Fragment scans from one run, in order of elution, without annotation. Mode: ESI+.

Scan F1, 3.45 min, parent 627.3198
peak 542.011 46
peak 569.319 59
peak 624.036 354
peak 625.035 73
peak 627.320 1000

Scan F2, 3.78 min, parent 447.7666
peak 89.061 952
peak 133.086 1000
peak 144.076 248
peak 145.017 236
peak 177.112 967
peak 196.089 370
peak 218.100 600
peak 240.113 278
peak 262.127 287
peak 277.094 343
peak 425.227 382

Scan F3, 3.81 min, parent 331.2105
peak 131.000 64
peak 149.060 132
peak 158.996 52
peak 329.195 170
peak 331.210 1000

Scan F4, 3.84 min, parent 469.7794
peak 89.061 765
peak 102.067 308
peak 133.087 1000
peak 177.113 467
peak 221.137 328
peak 240.114 258
peak 251.078 268
peak 277.098 374

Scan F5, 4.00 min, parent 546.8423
peak 89.060 327
peak 102.068 150
peak 117.092 49
peak 124.081 121
peak 133.086 408
peak 144.077 127
peak 155.099 48
peak 166.088 57
peak 177.112 190
peak 545.286 1000

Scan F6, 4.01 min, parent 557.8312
peak 89.062 526
peak 102.069 332
peak 133.087 1000
peak 144.076 319
peak 155.097 147
peak 166.089 409
peak 177.113 777
peak 221.138 383
peak 262.122 142
peak 556.285 198

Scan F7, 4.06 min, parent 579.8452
peak 89.061 147
peak 133.087 1000
peak 144.082 203
peak 166.086 161
peak 177.112 384
peak 578.280 151

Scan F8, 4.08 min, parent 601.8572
peak 89.060 666
peak 124.080 160
peak 133.085 1000
peak 134.088 121
peak 144.078 303
peak 146.092 135
peak 155.100 141
peak 166.089 165
peak 177.113 709
peak 188.102 143
peak 221.139 194
peak 435.214 146
peak 598.332 145
peak 600.306 128

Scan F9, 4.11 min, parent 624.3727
peak 331.954 10
peak 393.970 22
peak 413.978 15
peak 415.974 15
peak 455.988 19
peak 475.993 23
peak 477.988 41
peak 540.006 114
peak 541.008 13
peak 558.014 37
peak 622.028 1000

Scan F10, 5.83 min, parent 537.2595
peak 107.086 28
peak 119.085 1000
peak 120.090 108
peak 123.055 932
peak 124.059 104
peak 129.057 38
peak 135.080 397
peak 136.087 32
peak 147.064 28
peak 281.141 71
peak 415.204 49
peak 416.215 28

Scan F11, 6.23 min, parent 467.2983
peak 465.283 154
peak 467.299 1000

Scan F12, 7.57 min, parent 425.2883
peak 281.130 45
peak 331.220 73
peak 365.193 75
peak 423.310 60
peak 425.288 1000

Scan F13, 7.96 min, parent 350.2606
peak 95.087 29
peak 99.019 29
peak 112.030 179
peak 112.992 47
peak 121.101 30
peak 131.002 250
peak 149.013 383
peak 167.023 148
peak 223.049 242
peak 231.141 110
peak 239.239 30
peak 295.198 182
peak 296.199 49
peak 313.205 423
peak 313.277 31
peak 314.207 75
peak 331.215 1000
peak 332.220 169
peak 333.223 42

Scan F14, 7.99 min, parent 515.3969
peak 95.085 50
peak 97.104 35
peak 99.023 45
peak 112.029 282
peak 121.034 96
peak 123.119 41
peak 131.003 120
peak 149.012 123
peak 167.022 97
peak 212.136 46
peak 223.049 299
peak 224.055 40
peak 231.143 501
peak 232.144 57
peak 239.237 39
peak 240.149 164
peak 295.198 64
peak 313.206 215
peak 313.275 117
peak 314.210 57
peak 331.216 541
peak 332.219 66
peak 349.226 77
peak 350.258 1000
peak 350.761 502
peak 351.263 151
peak 351.763 26
peak 352.253 31
peak 359.260 45
peak 363.180 33
peak 369.235 37
peak 387.241 382
peak 388.248 88
peak 405.253 173
peak 406.257 66

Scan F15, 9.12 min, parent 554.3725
peak 550.636 57
peak 551.326 67
peak 551.630 498
peak 552.640 195
peak 554.371 1000

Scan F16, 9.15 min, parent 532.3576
peak 532.359 1000

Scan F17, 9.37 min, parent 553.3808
peak 298.348 103
peak 550.628 1000
peak 551.346 52
peak 551.632 576
peak 553.382 967

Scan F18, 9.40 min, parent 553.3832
peak 550.628 1000
peak 551.632 396
peak 553.380 617

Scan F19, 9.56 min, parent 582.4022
peak 173.155 34
peak 582.403 1000

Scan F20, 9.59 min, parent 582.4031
peak 582.403 1000
peak 582.600 25

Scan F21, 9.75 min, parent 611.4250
peak 611.426 1000

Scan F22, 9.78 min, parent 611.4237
peak 610.396 31
peak 611.425 1000

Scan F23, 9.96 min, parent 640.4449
peak 640.445 1000

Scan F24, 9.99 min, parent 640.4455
peak 115.113 28
peak 173.155 25
peak 283.274 18
peak 640.445 1000

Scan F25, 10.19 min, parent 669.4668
peak 669.466 1000

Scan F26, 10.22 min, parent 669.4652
peak 173.155 42
peak 669.466 1000

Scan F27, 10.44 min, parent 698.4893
peak 698.487 1000

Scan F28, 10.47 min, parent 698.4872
peak 698.487 1000

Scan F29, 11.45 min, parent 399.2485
peak 115.962 154
peak 116.970 84
peak 147.117 141
peak 148.962 93
peak 191.141 168
peak 222.022 85
peak 262.049 319
peak 263.059 55
peak 264.036 81
peak 271.111 173
peak 278.078 265
peak 280.082 77
peak 297.122 58
peak 325.151 80
peak 329.051 67
peak 344.667 183
peak 345.665 123
peak 352.679 1000
peak 353.181 343
peak 353.680 275
peak 354.184 132

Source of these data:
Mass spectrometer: impact
Run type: blank
Method: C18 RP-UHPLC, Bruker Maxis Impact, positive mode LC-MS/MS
